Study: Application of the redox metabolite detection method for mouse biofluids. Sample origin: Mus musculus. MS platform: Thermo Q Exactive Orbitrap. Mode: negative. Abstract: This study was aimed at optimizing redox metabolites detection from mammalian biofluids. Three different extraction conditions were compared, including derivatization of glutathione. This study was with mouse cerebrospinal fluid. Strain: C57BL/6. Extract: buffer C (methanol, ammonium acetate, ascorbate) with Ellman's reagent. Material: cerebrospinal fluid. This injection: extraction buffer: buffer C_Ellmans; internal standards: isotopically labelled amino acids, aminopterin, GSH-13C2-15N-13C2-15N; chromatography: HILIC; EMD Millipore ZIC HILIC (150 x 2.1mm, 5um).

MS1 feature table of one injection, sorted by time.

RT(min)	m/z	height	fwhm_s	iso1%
4.62	232.978	2.5e6	9	12
4.62	259.976	2.4e6	4	-
4.62	227.010	2.3e6	13	-
4.62	277.981	9.2e5	6	-
4.62	321.992	8.2e5	9	-
4.62	305.976	7.6e5	7	-
4.62	307.011	7.1e5	4	-
4.62	227.208	6.3e5	25	-
4.62	245.986	5.8e5	5	-
4.62	226.001	5.2e5	6	-
4.62	253.224	4.8e5	15	-
4.62	306.025	4.2e5	9	-
4.62	260.026	4.0e5	4	-
4.62	303.972	3.7e5	3	-
4.62	153.991	3.7e5	9	-
4.62	228.983	3.6e5	8	-
4.62	243.990	3.2e5	3	-
4.62	301.018	3.0e5	13	-
4.62	381.989	2.8e5	7	-
4.65	153.995	2.1e6	4	-
4.65	219.181	1.8e6	13	-
4.65	395.021	1.7e6	4	-
4.65	281.256	1.3e6	26	23
4.65	230.986	1.1e6	3	-
4.65	304.985	7.9e5	12	23
4.65	157.128	7.2e5	26	-
4.65	228.028	6.3e5	4	-
4.65	199.176	5.8e5	25	-
4.65	228.008	5.3e5	3	-
4.65	395.061	4.7e5	6	-
4.65	139.989	4.1e5	19	-
4.65	256.243	3.7e5	25	-
4.65	128.039	3.5e5	25	-
4.65	335.025	2.7e5	15	-
4.65	265.154	2.1e5	12	-
4.65	262.982	1.3e5	6	-
4.67	178.996	1.5e6	12	-
4.67	416.958	7.5e5	26	24
4.67	162.006	6.8e5	16	-
4.67	813.944	5.5e5	6	-
4.67	85.031	3.6e5	7	-
4.67	594.990	3.2e5	7	-
4.67	123.012	3.0e5	19	-
4.67	531.954	2.1e5	7	-
4.67	834.927	2.1e5	13	-
4.67	372.966	2.0e5	10	-
4.67	286.926	2.0e5	4	-
4.67	292.971	1.8e5	4	-
4.67	278.990	1.3e5	4	-
4.70	395.039	1.1e6	8	-
4.70	232.999	4.0e5	9	-
4.70	177.096	3.1e5	10	-
4.70	87.011	3.1e5	10	-
4.70	593.995	2.1e5	9	-
4.70	321.026	1.9e5	3	-
4.70	275.034	1.8e5	3	-
4.72	230.014	1.6e6	9	-
4.72	126.989	8.2e5	10	-
4.72	111.012	4.1e5	26	-
4.72	170.014	4.0e5	26	-
4.72	229.980	3.3e5	5	-
4.72	228.006	3.2e5	6	-
4.72	276.987	2.5e5	4	-
4.72	211.016	2.1e5	9	-
4.72	293.183	1.4e5	4	-
4.75	143.112	7.1e5	26	-
4.75	587.008	5.2e5	15	-
4.75	365.007	3.0e5	9	-
4.75	95.983	2.4e5	7	-
4.75	394.767	2.2e5	4	-
4.75	214.015	2.1e5	19	-
4.75	286.927	1.8e5	4	-
4.75	87.048	1.4e5	7	-
4.75	267.239	1.2e5	6	-
4.75	290.021	1.1e5	4	-
4.77	395.016	1.8e6	4	-
4.77	395.055	1.3e6	3	-
4.77	394.902	1.3e6	5	-
4.77	259.977	4.7e5	4	-
4.77	279.240	2.9e5	18	-
4.77	255.240	2.2e6	26	-
4.77	257.960	2.0e6	4	-
4.77	394.921	1.7e6	4	-
4.77	228.032	1.7e6	6	-
4.77	258.017	1.6e6	5	-
4.77	395.031	1.4e6	4	-
4.77	307.014	1.2e6	6	-
4.77	364.999	1.1e6	25	-
4.77	196.046	6.2e5	21	-
4.77	325.193	5.3e5	20	-
4.77	270.050	4.7e5	19	-
4.77	311.177	4.4e5	22	-
4.77	115.080	4.0e5	26	-
4.77	241.223	4.0e5	16	-
4.77	761.992	3.5e5	9	-
4.77	139.027	2.7e5	7	-
4.77	260.977	2.5e5	4	-
4.77	231.018	2.5e5	22	-
4.77	108.007	2.0e5	9	-
4.77	295.002	2.0e5	3	-
